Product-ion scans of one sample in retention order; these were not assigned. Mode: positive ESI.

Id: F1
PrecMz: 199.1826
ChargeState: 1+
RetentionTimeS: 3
m_z: [55.9348, 70.9580, 74.0965, 88.9683, 90.9475, 100.0755, 107.9503, 125.9609, 128.9507, 135.9454, 146.9612, 153.9558, 155.9745, 158.9609, 176.9827, 177.9562, 194.9436, 194.9910]
abundance: [18, 7, 17, 24, 10, 6, 10, 14, 100, 33, 70, 24, 15, 38, 33, 16, 13, 7]

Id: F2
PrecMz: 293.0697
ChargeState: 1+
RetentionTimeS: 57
m_z: [54.0516, 54.0601, 81.0715, 83.9887, 99.9909, 208.9872, 212.0852, 221.1199, 228.9155, 229.1102, 251.9756, 252.9183, 252.9775, 253.9184, 290.9232, 293.0694]
abundance: [2, 2, 2, 2, 2, 11, 3, 2, 4, 3, 5, 3, 15, 4, 2, 100]

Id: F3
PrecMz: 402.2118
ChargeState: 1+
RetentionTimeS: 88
m_z: [123.1183, 145.0503, 149.1496, 162.8641, 164.8577, 202.1073, 250.9413, 294.7657, 325.3723]
abundance: [30, 14, 7, 7, 7, 100, 8, 7, 7]

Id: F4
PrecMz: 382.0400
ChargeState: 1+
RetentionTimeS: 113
m_z: [202.0053, 202.9967, 203.0140, 213.1153, 214.1210, 277.0502, 278.0577, 279.0526, 295.0601, 296.0682, 297.0597, 341.0120, 342.0214, 343.0164, 359.0231, 360.0322, 361.0206]
abundance: [4, 4, 5, 6, 46, 59, 5, 22, 77, 17, 28, 58, 17, 22, 100, 19, 29]

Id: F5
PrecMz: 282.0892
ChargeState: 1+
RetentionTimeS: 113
m_z: [68.0497, 92.0493, 108.0443, 109.0477, 122.0713, 124.0870, 125.0907, 157.0150, 158.0066, 159.0103, 204.0438, 205.0468, 206.0389, 207.0427, 213.1133, 282.0891]
abundance: [5, 10, 31, 7, 5, 61, 16, 5, 44, 8, 7, 12, 100, 19, 7, 36]

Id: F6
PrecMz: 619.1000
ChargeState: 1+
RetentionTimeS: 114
m_z: [214.1210, 277.0500, 278.0569, 279.0488, 295.0603, 296.0671, 297.0589, 341.0121, 342.0202, 343.0111, 359.0229, 360.0318, 361.0210]
abundance: [24, 39, 4, 15, 58, 9, 19, 66, 9, 24, 100, 12, 29]

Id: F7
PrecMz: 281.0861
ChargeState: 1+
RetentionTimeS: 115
m_z: [68.0497, 92.0493, 93.0525, 108.0443, 109.0477, 122.0712, 124.0870, 125.0907, 156.0112, 157.0147, 158.0065, 204.0437, 205.0468, 206.0389, 207.0421, 213.1134, 214.1169, 281.0863]
abundance: [5, 19, 8, 43, 17, 6, 90, 34, 31, 30, 43, 63, 72, 100, 7, 8, 8, 86]

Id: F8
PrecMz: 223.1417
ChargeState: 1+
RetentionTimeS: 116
m_z: [72.9379, 113.9638, 131.9743, 132.9586, 137.9642, 141.9587, 153.9593, 155.9746, 156.9839, 159.9482, 159.9690, 174.9932, 176.9807, 177.9565, 199.9967, 200.9724, 201.9766, 223.1415]
abundance: [5, 40, 14, 5, 8, 34, 7, 45, 15, 5, 38, 8, 19, 30, 24, 40, 5, 100]

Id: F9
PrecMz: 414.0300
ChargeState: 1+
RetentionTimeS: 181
m_z: [164.8054, 172.0894, 203.7652, 204.1154, 222.8487, 252.0232, 272.2804, 309.0434, 311.0442, 327.0505, 329.0543, 356.0923, 373.0020, 374.0119, 374.9999, 391.0207, 392.0176, 393.0181]
abundance: [5, 9, 5, 9, 5, 6, 5, 20, 11, 64, 24, 6, 100, 9, 43, 66, 6, 28]

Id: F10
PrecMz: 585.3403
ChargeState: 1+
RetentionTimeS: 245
m_z: [81.0703, 82.0736, 82.9829, 123.1181, 159.0662, 202.1119, 216.1229, 217.1286, 241.2085, 322.9784, 371.2282, 430.8682, 560.7485]
abundance: [7, 6, 5, 37, 12, 7, 100, 7, 6, 6, 7, 8, 6]

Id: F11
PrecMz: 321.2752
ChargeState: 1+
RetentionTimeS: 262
m_z: [82.0271, 84.9606, 117.8797, 123.1631, 139.0738, 163.0182, 209.1512, 210.1570, 226.8971, 226.9563, 252.9159, 289.9367, 321.2750]
abundance: [5, 4, 4, 4, 5, 5, 100, 6, 6, 7, 5, 5, 76]

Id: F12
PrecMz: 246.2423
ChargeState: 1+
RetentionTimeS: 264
m_z: [124.0871, 128.9524, 146.9629, 176.9720, 194.9855, 201.9461, 204.9700, 206.9516, 224.9594, 246.2424]
abundance: [100, 13, 7, 45, 16, 6, 11, 15, 20, 61]

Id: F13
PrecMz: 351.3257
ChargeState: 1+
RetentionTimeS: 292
m_z: [67.9663, 69.0452, 127.0746, 230.1438, 239.1985, 284.1815, 287.7757, 351.3277]
abundance: [6, 8, 100, 42, 53, 7, 8, 74]

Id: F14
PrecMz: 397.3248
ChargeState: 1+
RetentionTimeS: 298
m_z: [184.0732, 379.3138, 380.3161, 381.3138, 397.3247]
abundance: [6, 100, 32, 5, 30]

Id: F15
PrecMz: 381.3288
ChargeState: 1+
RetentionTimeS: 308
m_z: [69.0454, 129.0492, 145.0426, 147.1952, 152.8595, 200.0406, 335.8670, 336.8996, 363.3211, 381.3294]
abundance: [3, 14, 23, 3, 3, 3, 5, 3, 4, 100]

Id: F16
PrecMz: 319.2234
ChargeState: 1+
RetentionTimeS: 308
m_z: [57.0706, 95.0863, 107.9680, 113.0063, 184.8915]
abundance: [53, 77, 40, 47, 100]

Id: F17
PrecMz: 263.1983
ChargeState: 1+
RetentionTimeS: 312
m_z: [57.0704, 71.0861, 81.0704, 81.0958, 85.0456, 107.0706, 107.0861, 219.1786, 236.9206, 243.9244]
abundance: [100, 48, 52, 31, 27, 35, 31, 49, 29, 32]

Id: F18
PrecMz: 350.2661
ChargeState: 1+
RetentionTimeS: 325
m_z: [304.2599, 305.2636, 350.2663]
abundance: [89, 21, 100]

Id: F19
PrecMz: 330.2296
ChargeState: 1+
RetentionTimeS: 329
m_z: [124.0869, 153.0054, 155.0207, 165.1134, 166.0997, 171.0162, 172.0168, 207.1242, 208.1298, 223.1196, 239.1124, 265.8910, 307.2158, 308.2150]
abundance: [27, 14, 16, 31, 6, 100, 14, 38, 5, 7, 41, 6, 18, 4]

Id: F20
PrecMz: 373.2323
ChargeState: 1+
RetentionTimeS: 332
m_z: [90.9765, 327.2262, 328.2295, 373.2328]
abundance: [88, 100, 25, 24]

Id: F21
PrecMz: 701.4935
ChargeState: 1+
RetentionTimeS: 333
m_z: [89.0606, 90.9766, 184.0758, 327.1906, 327.2262, 328.2296, 373.1888, 373.2320, 374.2359]
abundance: [5, 62, 5, 5, 92, 18, 5, 100, 22]

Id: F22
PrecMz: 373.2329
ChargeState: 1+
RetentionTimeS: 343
m_z: [90.9765, 327.2262, 328.2354, 329.2503, 373.2369]
abundance: [100, 83, 18, 4, 25]

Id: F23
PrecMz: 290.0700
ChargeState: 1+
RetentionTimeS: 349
m_z: [75.9290, 109.1018, 121.9675, 123.0816, 124.0885, 125.9981, 127.9969, 151.1243, 166.9709, 174.8379, 222.0029, 265.0461, 267.0590, 268.0620, 269.0571]
abundance: [4, 5, 8, 5, 5, 6, 5, 5, 8, 4, 5, 28, 100, 12, 29]

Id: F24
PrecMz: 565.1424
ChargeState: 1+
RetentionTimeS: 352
m_z: [90.9765, 158.9640, 226.9513, 282.2829, 310.3138, 311.2992, 329.2418, 330.2452, 429.1759]
abundance: [100, 31, 14, 8, 9, 18, 87, 14, 12]

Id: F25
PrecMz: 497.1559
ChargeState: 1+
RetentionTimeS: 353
m_z: [89.0603, 90.9765, 158.9639, 171.0144, 226.9509, 329.2449]
abundance: [5, 100, 56, 7, 48, 5]

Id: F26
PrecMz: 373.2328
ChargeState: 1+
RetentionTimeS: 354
m_z: [90.9765, 158.9653, 327.2264, 328.2290, 373.2358]
abundance: [100, 4, 91, 21, 26]

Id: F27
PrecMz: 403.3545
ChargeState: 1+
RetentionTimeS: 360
m_z: [64.9780, 90.9765, 129.0196, 132.9878, 158.9638, 226.9543, 283.2659, 403.3540]
abundance: [13, 100, 4, 6, 98, 18, 6, 58]

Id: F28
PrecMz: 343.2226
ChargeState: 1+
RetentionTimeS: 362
m_z: [54.0632, 80.9484, 89.0597, 90.9765, 105.0341, 107.9667, 108.9865, 133.0874, 149.8237, 163.0771, 295.1574, 299.2000, 343.2217]
abundance: [3, 3, 27, 26, 4, 57, 4, 17, 4, 5, 4, 17, 100]

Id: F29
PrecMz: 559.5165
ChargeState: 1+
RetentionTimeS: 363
m_z: [90.9774, 289.2821, 305.2513, 408.0758, 435.0593, 553.0750, 559.5159]
abundance: [10, 3, 2, 2, 2, 2, 100]

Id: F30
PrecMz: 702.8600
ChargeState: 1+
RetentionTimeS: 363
m_z: [59.0499, 90.9765, 158.9638, 207.9772, 226.9511, 294.9401, 338.3730, 373.2394, 697.2293]
abundance: [13, 97, 94, 6, 100, 9, 6, 8, 7]

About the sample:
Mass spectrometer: Q Exactive
Method: C18 RP-UHPLC, positive mode, Q Exactive
Run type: blank
Study: ONR HumanStudy
